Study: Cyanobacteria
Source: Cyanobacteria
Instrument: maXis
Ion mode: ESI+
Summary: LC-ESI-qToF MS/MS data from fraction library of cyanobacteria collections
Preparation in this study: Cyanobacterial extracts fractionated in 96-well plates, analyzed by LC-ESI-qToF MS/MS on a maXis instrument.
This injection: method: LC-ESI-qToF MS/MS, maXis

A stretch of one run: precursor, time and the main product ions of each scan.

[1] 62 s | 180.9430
**40-100%** 101.0017
**10-40%** 102.0048, 141.9567, 162.9731
**0-10%** 72.9482, 74.9266, 84.9551, 97.9630, 101.0323, 102.1256, 102.9958, 110.0436, 118.9443, 140.0110, 150.0081, 155.0719, 157.9754, 159.0028, 160.9766, 168.0993

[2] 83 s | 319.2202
**40-100%** 162.9728, 240.9865
**10-40%** 119.1242, 134.9780, 163.0764, 163.9716, 180.9812, 189.1200, 198.9955, 251.9501, 293.9232
**0-10%** 164.9694, 180.9387, 208.9410, 222.0023, 234.1206, 238.9633, 241.9880, 242.9835, 243.9831, 259.9488, 277.0859

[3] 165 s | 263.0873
**40-100%** 263.0869
**10-40%** 217.0361, 261.1335
**0-10%** 108.0355, 114.0184, 149.1361, 162.9709, 170.9467, 174.1127, 179.9636, 183.0625, 184.0292, 185.0364, 185.1149, 197.9803, 198.9364, 202.0422, 207.0378, 221.1607, 238.9140, 244.1913, 244.9408

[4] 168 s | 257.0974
**40-100%** 257.0984
**0-10%** 110.1059, 111.0813, 131.0253, 133.9140, 134.9536, 144.9871, 159.0876, 160.0883, 162.9213, 162.9703, 167.0681, 167.9104, 177.0958, 179.9555, 200.9234, 215.0585, 219.0983, 221.0720, 221.9192, 245.0565, 255.1180

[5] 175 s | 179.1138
**40-100%** 179.1162
**10-40%** 101.0022, 133.0999, 134.0604
**0-10%** 91.0506, 105.0243, 106.0644, 107.0518, 121.0702, 121.1007, 125.0577, 130.0406, 135.0638, 136.0491, 139.0766, 143.0504, 146.0343, 147.0560, 150.0641, 158.0430, 161.0932, 163.1130

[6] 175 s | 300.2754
**40-100%** 300.2773
**10-40%** 105.0712, 201.1001, 219.0999, 220.0996, 223.0901, 223.9373, 298.1555, 298.1935
**0-10%** 180.0086, 187.1440, 189.1479, 202.0456, 250.1185, 257.0980, 264.2351, 273.1021, 275.2542, 288.1144, 288.8784, 289.1424, 297.7582

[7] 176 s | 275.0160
**40-100%** 275.0174
**10-40%** 195.0896, 259.9933, 260.9960, 261.9908
**0-10%** 129.0622, 154.0663, 179.1060, 180.1109, 181.0784, 196.0980, 197.1154, 215.0384, 216.1490, 228.0853, 248.1013, 258.1217, 262.9966, 267.1155, 273.0194, 273.1070, 273.1399

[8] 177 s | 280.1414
**40-100%** 201.0995
**10-40%** 202.1009, 277.0211, 278.0184, 280.1451
**0-10%** 101.0182, 133.0794, 135.1170, 145.1022, 167.0915, 179.1149, 180.9817, 192.0493, 197.0751, 203.0985, 220.0945, 229.0862, 235.0621, 236.2056, 241.1964, 243.0904, 262.9977

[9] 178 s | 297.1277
**40-100%** 219.0987
**10-40%** 101.0041, 170.0581, 198.0197, 201.0988, 212.0686, 220.9342, 237.1080, 239.2348, 245.0850, 263.0451, 295.1523, 295.1884, 297.1283
**0-10%** 68.0553, 111.0059, 220.0435, 220.1033, 240.9984, 246.1237, 257.2474, 295.0675

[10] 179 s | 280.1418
**40-100%** 201.0978
**10-40%** 203.1054, 262.9947, 278.0181
**0-10%** 126.0923, 133.0696, 139.0411, 139.0716, 174.1024, 177.0615, 179.0961, 187.0482, 189.1337, 202.1004, 231.9391, 237.1454, 240.1001, 255.9402, 265.1378, 273.0554, 277.0238, 278.1421

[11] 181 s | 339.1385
**40-100%** 339.1409
**10-40%** 337.1015, 337.1589, 337.1968
**0-10%** 113.0556, 115.0408, 181.0777, 201.0813, 215.0759, 221.0778, 223.1721, 236.0277, 259.1263, 263.1258, 266.0847, 271.0787, 291.0771, 300.2755, 301.1782, 307.1269, 323.2032, 337.0708

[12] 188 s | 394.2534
**40-100%** 394.2546
**10-40%** 234.1817, 391.2043
**0-10%** 111.0434, 147.0748, 161.0607, 179.0691, 181.0922, 283.1515, 287.0803, 292.1543, 301.2133, 304.1307, 311.2003, 313.1728, 323.1097, 331.2278, 359.2226, 361.2381, 373.2065, 392.2075, 392.2425

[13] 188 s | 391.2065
**40-100%** 389.1873, 391.2066
**10-40%** 149.0186, 150.0245, 157.1128, 177.0836, 178.0968, 206.0735, 207.0994, 217.0623, 242.0094, 247.0890, 249.1438, 257.1907, 266.0878, 291.1312, 312.1104, 339.0582, 347.1505, 373.2565, 381.2239, 389.2381

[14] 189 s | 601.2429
**40-100%** 601.2448
**10-40%** 385.1453
**0-10%** 125.0972, 145.0994, 155.0771, 169.0433, 177.0584, 199.0952, 209.1362, 213.0727, 214.0755, 217.1064, 218.1150, 314.1000, 386.1441, 411.1588, 412.1660, 422.7357, 451.2243, 471.7337, 488.2292, 506.7586

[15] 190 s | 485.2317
**40-100%** 485.2311
**10-40%** 135.1118, 176.0666, 191.1119, 193.0484, 240.8711, 268.8806, 277.1482, 279.1165, 320.2442, 335.1805, 337.2513, 401.2170, 407.6976, 412.2846, 413.2559, 470.2917, 471.2819, 477.7791, 483.2368
**0-10%** 131.0866, 207.0288

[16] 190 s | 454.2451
**40-100%** 105.0666, 119.0870, 130.0245, 133.0996, 139.0712, 163.1243, 189.0538, 215.1077, 223.1063, 255.1536, 283.1144, 321.0377, 329.2058, 352.1598, 389.1926, 392.1156, 427.2066, 446.2407, 451.2651, 452.2297, 452.2630, 454.2496

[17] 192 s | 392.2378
**40-100%** 392.2390
**10-40%** 187.1500, 221.0782, 301.1407, 389.1925, 390.1920
**0-10%** 133.0657, 135.0545, 153.0878, 161.1329, 201.1381, 233.1139, 235.1836, 240.1190, 244.0953, 255.1768, 283.1539, 319.0910, 339.8879, 350.2326, 365.0129, 389.2313

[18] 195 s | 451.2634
**40-100%** 451.2665
**10-40%** 265.1089, 283.1511, 315.1691, 408.1815, 435.2071, 449.2254, 449.2373
**0-10%** 102.0892, 210.1369, 217.1216, 229.1319, 248.1389, 257.1583, 285.9726, 297.1913, 332.1713, 391.2858, 394.2719, 409.2236, 411.7238, 432.1192

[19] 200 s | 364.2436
**40-100%** 364.2436
**10-40%** 206.1513, 217.1157, 234.1824, 356.7251, 362.2393
**0-10%** 112.0401, 135.1147, 137.1047, 154.0596, 167.0378, 176.0778, 197.1162, 205.0497, 209.0506, 238.0292, 262.9872, 272.9142, 279.1276, 320.0624, 336.1484, 347.1923

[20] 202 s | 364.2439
**40-100%** 364.2452
**10-40%** 157.1031, 234.1829, 362.1935, 362.2360
**0-10%** 107.0531, 164.1023, 193.0710, 200.0667, 201.1379, 217.1976, 229.0773, 229.1255, 236.0952, 275.2006, 275.3360, 276.1358, 303.2675, 314.6654, 330.1136, 344.2497, 354.6526

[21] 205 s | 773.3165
**40-100%** 773.3215
**10-40%** 385.1457, 386.1444, 557.2115, 558.2656, 583.2390
**0-10%** 109.1100, 145.0616, 182.1189, 193.0796, 288.0836, 308.1820, 313.1460, 342.1154, 399.3032, 422.2668, 427.2221, 492.1001, 523.6475, 563.2853, 604.3202, 732.4293

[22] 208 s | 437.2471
**40-100%** 435.2352, 437.2495
**10-40%** 246.1192, 265.1343, 305.1322, 349.1676
**0-10%** 109.0622, 138.0641, 148.0495, 167.0672, 187.0757, 203.0992, 234.0905, 237.9586, 263.1303, 291.1627, 299.2159, 350.1569, 373.0808, 390.2393, 419.2386, 434.7469

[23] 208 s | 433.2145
**40-100%** 143.0692, 155.0916, 158.1178, 160.9890, 173.0118, 195.1038, 221.0458, 221.1493, 248.1359, 248.2049, 251.1202, 266.1568, 267.1286, 269.1363, 275.1020, 282.0883, 303.1467, 357.1953, 391.2111, 402.2439, 419.2987, 431.2000

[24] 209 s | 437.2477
**40-100%** 435.2346, 437.2488
**10-40%** 246.1199, 349.1606
**0-10%** 131.0005, 177.0563, 181.1370, 200.1204, 233.1091, 248.1389, 265.1045, 266.1469, 292.1653, 292.9006, 296.9820, 297.1486, 350.1640, 361.1672, 375.2083, 380.1441, 401.2303, 435.7282

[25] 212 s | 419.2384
**40-100%** 417.2227, 419.2391
**0-10%** 124.0557, 139.0787, 183.1194, 246.1208, 261.1602, 267.1805, 292.1347, 293.1302, 333.0606, 345.1555, 346.1287, 346.2138, 355.1517, 359.2130, 360.3091, 365.1308, 366.7452, 376.1124, 378.6837, 381.6525

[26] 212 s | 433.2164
**40-100%** 433.2213
**10-40%** 93.0671, 137.0573, 139.0740, 157.1058, 161.0722, 165.0396, 169.1044, 171.0772, 177.0696, 182.1161, 212.2019, 247.1274, 265.1089, 265.1478, 291.2135, 295.1635, 319.1906, 321.1993, 342.1778, 391.1677, 431.2395

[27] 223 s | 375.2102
**40-100%** 373.1969, 375.2127
**10-40%** 130.0891, 134.1008, 135.1145, 157.1505, 184.0901, 214.1315, 231.0942, 243.1848, 285.1450, 286.1542, 327.1570, 328.1642, 329.1597, 336.1368, 342.8922, 355.2701, 359.1838, 364.2183, 369.1578, 372.0124

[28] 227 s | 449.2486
**40-100%** 449.2495
**10-40%** 111.0437, 129.0531, 189.1313, 220.0819, 224.1040, 294.1827, 320.1529, 360.2212, 361.1596, 370.8694, 370.9307, 371.0956, 388.8954, 411.8448, 419.7590, 424.7939, 446.7467, 447.2323, 447.2669
**0-10%** 97.0234, 183.0627

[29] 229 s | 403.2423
**40-100%** 403.2442
**10-40%** 157.0784, 170.1750, 324.1741, 401.2281
**0-10%** 128.0602, 132.0871, 167.0144, 177.0961, 184.0714, 185.0773, 214.0152, 262.1197, 273.9246, 297.0953, 303.2333, 342.1779, 343.1639, 348.6588, 366.2004, 367.1609, 400.3578

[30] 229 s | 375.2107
**40-100%** 375.2125
**10-40%** 111.0416, 117.0730, 143.0644, 157.1008, 159.0778, 161.0293, 165.0217, 176.1122, 186.0643, 197.1302, 203.1417, 212.1973, 220.0348, 221.0487, 226.1080, 286.1612, 289.2063, 313.2094, 338.3961, 372.2739, 373.1953

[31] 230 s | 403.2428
**40-100%** 403.2444
**0-10%** 123.0403, 133.0634, 137.0977, 173.0930, 179.9953, 197.0520, 221.1100, 240.0819, 253.1081, 301.1747, 314.1330, 343.1028, 346.2424, 350.3036, 352.1687, 358.1549, 360.7061, 366.0787, 376.1705, 387.2118, 401.2231

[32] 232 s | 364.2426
**40-100%** 364.2435
**0-10%** 137.0627, 137.1117, 141.0551, 169.0439, 189.1750, 199.0772, 219.0940, 231.1065, 234.1840, 235.1850, 239.0590, 243.1106, 256.8966, 282.0482, 282.8744, 298.1945, 305.2017, 308.7972, 319.1693, 362.2299, 362.2651

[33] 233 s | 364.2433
**40-100%** 364.2451
**10-40%** 234.1806, 362.2263
**0-10%** 116.9661, 177.0881, 180.9816, 187.1436, 196.0807, 203.1036, 217.9993, 228.0875, 233.0470, 283.1991, 300.8878, 313.1564, 314.8882, 321.0994, 322.6706, 334.1533, 352.0638, 357.2214, 358.2341

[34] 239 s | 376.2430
**40-100%** 376.2447
**10-40%** 234.1846
**0-10%** 117.0672, 149.0949, 156.1465, 162.9747, 176.1066, 181.1261, 185.0933, 185.1327, 199.9991, 219.1379, 220.0640, 251.9279, 275.1312, 279.0241, 295.9570, 311.0709, 338.1248, 358.2065, 369.1348, 373.2368

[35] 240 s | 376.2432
**40-100%** 376.2464
**10-40%** 234.1818
**0-10%** 109.0955, 125.1002, 137.0605, 156.1394, 170.1544, 173.0982, 179.0910, 195.1193, 220.9322, 226.0991, 235.2011, 249.1151, 256.2432, 262.1166, 287.2162, 301.1540, 313.9884, 332.2259, 358.1553, 374.2235

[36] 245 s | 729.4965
**40-100%** 376.2433
**10-40%** 234.1820, 377.2494
**0-10%** 167.1068, 267.0437, 291.1725, 293.1491, 303.1082, 338.2677, 349.0637, 361.2540, 375.2127, 377.2942, 378.2494, 379.2450, 427.8430, 463.1972, 503.7625, 558.7495, 609.3206, 629.7708, 661.5651

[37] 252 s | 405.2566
**40-100%** 405.2588
**10-40%** 403.2424
**0-10%** 120.0843, 127.0082, 173.0589, 178.0642, 185.9910, 218.1640, 223.1309, 225.1154, 245.1351, 252.9022, 268.1086, 285.1453, 290.1650, 315.1320, 335.1053, 362.1287, 389.2962, 393.8373, 402.7269, 403.1185

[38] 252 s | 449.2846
**40-100%** 449.2858
**10-40%** 185.1342, 187.1110, 272.9537, 332.8755, 405.2593
**0-10%** 93.0671, 160.0005, 192.9053, 213.2036, 223.0269, 227.0298, 236.0955, 246.1333, 249.0396, 323.1285, 333.2133, 348.8112, 373.8808, 381.1900, 417.2144, 447.2094

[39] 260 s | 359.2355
**40-100%** 359.2391
**10-40%** 357.2014
**0-10%** 119.0722, 123.1153, 157.1432, 158.9699, 171.0356, 185.1153, 207.0611, 226.9528, 237.0170, 240.2114, 242.1356, 245.1258, 267.1285, 271.1711, 297.1811, 300.8604, 317.2060, 324.2781, 338.9079, 343.1690

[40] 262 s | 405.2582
**40-100%** 405.2604
**10-40%** 403.2431
**0-10%** 135.0844, 136.0508, 159.0802, 163.1425, 194.2177, 199.9766, 225.0525, 226.1826, 265.1897, 269.1130, 281.0760, 283.0683, 295.1461, 324.0053, 337.0607, 339.2127, 341.2025, 343.8695, 344.8594, 361.1783

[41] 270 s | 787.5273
**40-100%** 405.2596
**10-40%** 403.2467, 406.2633
**0-10%** 132.9851, 207.0950, 267.1507, 287.3234, 308.8700, 336.2277, 363.2423, 377.1932, 402.2200, 404.2093, 405.1732, 407.2664, 408.3133, 437.2557, 483.1373, 509.2447, 606.9540, 714.3605, 745.6951

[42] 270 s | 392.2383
**40-100%** 392.2394
**10-40%** 129.0531, 137.0556, 139.0739, 147.0121, 209.0217, 209.0792, 219.0702, 256.7624, 275.0950, 289.1688, 323.6902, 338.0554, 342.9180, 373.1573, 389.2538
**0-10%** 159.0777, 183.0384, 215.0791, 228.8997, 239.1604, 342.1113

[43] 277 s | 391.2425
**40-100%** 391.2430
**10-40%** 374.2260
**0-10%** 107.0777, 109.1036, 114.0588, 143.0523, 143.0832, 149.0996, 153.0524, 167.0320, 220.1200, 227.1713, 259.0476, 267.1573, 277.1751, 308.8315, 317.2018, 320.2364, 346.2326, 350.8874, 351.8766, 374.9007

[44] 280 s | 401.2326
**40-100%** 112.0148, 123.0114, 134.1008, 135.1122, 163.0739, 169.0965, 186.1157, 217.1595, 240.1996, 241.2024, 287.1315, 299.1962, 302.2149, 314.1644, 330.7101, 332.2037, 333.1258, 336.9964, 351.1567, 374.1153, 380.1955, 392.1443

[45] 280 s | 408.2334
**40-100%** 408.2356
**10-40%** 405.2593, 406.2644
**0-10%** 47.9163, 98.0989, 164.0626, 167.0016, 169.0456, 170.0523, 203.0312, 239.0961, 262.1757, 279.1277, 290.1547, 320.1694, 359.2447, 362.2302, 363.2348, 367.2084, 368.2064, 369.2004, 389.8463

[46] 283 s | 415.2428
**40-100%** 415.2448
**0-10%** 119.0820, 144.0944, 151.0723, 156.0892, 180.9519, 198.0670, 237.1022, 243.1349, 293.1693, 309.8642, 330.1314, 345.7097, 345.8799, 346.1798, 350.8990, 397.1892, 398.2768, 399.2744, 412.2926, 413.2643, 413.3198

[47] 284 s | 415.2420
**40-100%** 415.2425
**0-10%** 139.0691, 221.1193, 265.8414, 279.0573, 311.9771, 327.0540, 340.8935, 341.1839, 353.0388, 357.4429, 360.0932, 360.3992, 362.0561, 363.4208, 365.1835, 365.2368, 365.8951, 370.1411, 391.1749, 401.2736, 409.2592

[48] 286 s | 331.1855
**40-100%** 331.1868
**10-40%** 195.0674, 291.1700, 329.2022
**0-10%** 101.0041, 113.0608, 113.0938, 154.9996, 158.9998, 185.1259, 189.1693, 217.0862, 245.1535, 254.9159, 285.9791, 309.1852, 309.2482, 314.1467, 314.2208, 329.2529, 329.2825, 329.3990

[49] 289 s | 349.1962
**40-100%** 349.1977
**10-40%** 347.1625, 347.2528
**0-10%** 137.0581, 149.0927, 149.1413, 158.1078, 165.1215, 175.0757, 181.0969, 189.1668, 227.0548, 235.1301, 237.1703, 259.1988, 286.2253, 289.0101, 289.1421, 303.2334, 304.8750, 329.2433, 330.1899

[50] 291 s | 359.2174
**40-100%** 359.2192
**10-40%** 357.1998
**0-10%** 139.0082, 139.0763, 140.1393, 141.0219, 151.0993, 220.1173, 226.9465, 227.1025, 241.1591, 262.0131, 272.1713, 274.8805, 282.9069, 294.1656, 302.9003, 308.8493, 332.2508, 342.2057, 356.2663, 357.1121

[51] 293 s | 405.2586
**40-100%** 405.2603
**10-40%** 403.2435
**0-10%** 133.1022, 168.2174, 200.0299, 207.0034, 243.8648, 283.8153, 293.1454, 295.1185, 303.1530, 319.0371, 328.2392, 335.1082, 335.9285, 339.6598, 341.2368, 346.9432, 377.7424, 393.0667, 402.0833, 403.1976

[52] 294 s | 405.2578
**40-100%** 405.2592
**10-40%** 403.2438
**0-10%** 109.1036, 143.0809, 159.1178, 169.0472, 173.1320, 219.1232, 238.1057, 243.0327, 246.9518, 262.1774, 270.9413, 328.9177, 329.1018, 362.2305, 363.8878, 364.8490, 366.9926, 383.0026, 383.1077, 403.1899

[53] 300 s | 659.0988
**40-100%** 424.0939, 623.1272, 659.1009
**10-40%** 222.0184, 426.0881, 450.1389, 553.0754, 624.1236, 625.1175
**0-10%** 307.0954, 380.0956, 382.1068, 425.0987, 429.1196, 452.1343, 502.8285, 502.9668, 549.8079, 555.0785, 565.8187, 567.0977, 605.9637

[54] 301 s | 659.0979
**40-100%** 659.1008
**10-40%** 424.0931, 425.0934, 623.1258, 624.1292, 625.1209
**0-10%** 222.0146, 223.0236, 279.2103, 302.2009, 303.7009, 317.2161, 381.1001, 426.0914, 509.0930, 546.8582, 553.0781, 579.1821, 604.8918, 626.1324, 627.1188, 656.3940

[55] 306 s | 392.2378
**40-100%** 392.2404
**0-10%** 153.0481, 154.0544, 167.0336, 210.1279, 216.1193, 222.9284, 228.8393, 247.7938, 254.1282, 258.1962, 262.1761, 274.0888, 305.9631, 311.1831, 315.1880, 322.1555, 324.2542, 346.2344, 375.2476, 377.0774, 389.6961

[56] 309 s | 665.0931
**40-100%** 426.0901, 662.1006, 663.0930
**10-40%** 222.0212, 366.2914, 382.0972, 425.0945, 427.0998, 428.1014, 436.0998, 554.0778, 580.1382, 581.1382, 583.1365, 623.1461, 624.1404, 625.1171, 626.1196, 627.1199, 628.1305, 661.0977, 665.0892

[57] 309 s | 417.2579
**40-100%** 417.2594
**10-40%** 415.2412
**0-10%** 135.0775, 147.0821, 240.1987, 250.1399, 253.1552, 262.9902, 277.1720, 279.1472, 303.8259, 308.2165, 316.6705, 329.1272, 330.9170, 336.6588, 347.1956, 352.0337, 356.1798, 364.1081, 380.7545, 415.1917

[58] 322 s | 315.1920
**40-100%** 315.1944
**10-40%** 91.0560, 101.0001, 147.0779, 157.1056, 170.1151, 187.1104, 213.1265, 251.1810, 268.2028, 271.1478, 298.2213, 313.2365
**0-10%** 159.1203, 182.9280, 199.1107, 207.1697, 264.1503, 270.1926, 275.1511, 299.1985, 313.1818

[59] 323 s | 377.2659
**40-100%** 267.2112, 285.2184, 377.2650
**10-40%** 96.0592, 119.0840, 131.0842, 143.0737, 159.1179, 171.1186, 173.0953, 177.0243, 187.1488, 201.1628, 223.1276, 225.1688, 243.2061, 257.1888, 258.2267, 286.2214, 301.1568, 303.2285, 375.2214

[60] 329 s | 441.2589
**40-100%** 441.2589
**10-40%** 305.2441, 439.1214
**0-10%** 163.1453, 187.0730, 189.1216, 201.0931, 212.2022, 213.1630, 228.1749, 257.0499, 306.0961, 325.9075, 341.1957, 345.2371, 351.6721, 359.1541, 365.2093, 380.0175, 386.3566, 438.8065, 439.2152

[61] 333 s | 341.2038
**40-100%** 277.1786
**10-40%** 137.0589, 278.1822, 295.1837, 341.2046
**0-10%** 109.0642, 138.0618, 147.0773, 147.1160, 166.0921, 177.0642, 219.1734, 222.0884, 250.9213, 257.1198, 279.1830, 296.1968, 299.8942, 308.0594, 323.1927, 327.8683, 339.1967

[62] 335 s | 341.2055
**40-100%** 277.1777, 341.2047
**10-40%** 146.0266, 213.1654, 232.9403, 249.1862, 250.1947, 278.1823, 282.1613, 295.1820, 323.1948, 325.0341
**0-10%** 122.0617, 137.0614, 137.1417, 160.1412, 197.0208, 242.9208, 274.9034, 283.0011, 292.8949, 312.3182

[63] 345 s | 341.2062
**40-100%** 341.2072
**10-40%** 323.1959
**0-10%** 105.0678, 121.0918, 122.0926, 126.0588, 133.1023, 175.1360, 181.1601, 182.1536, 227.1115, 228.1716, 262.8418, 276.9568, 292.8936, 300.1355, 310.8429, 318.9202, 322.0736, 324.1971, 327.1443, 339.1781
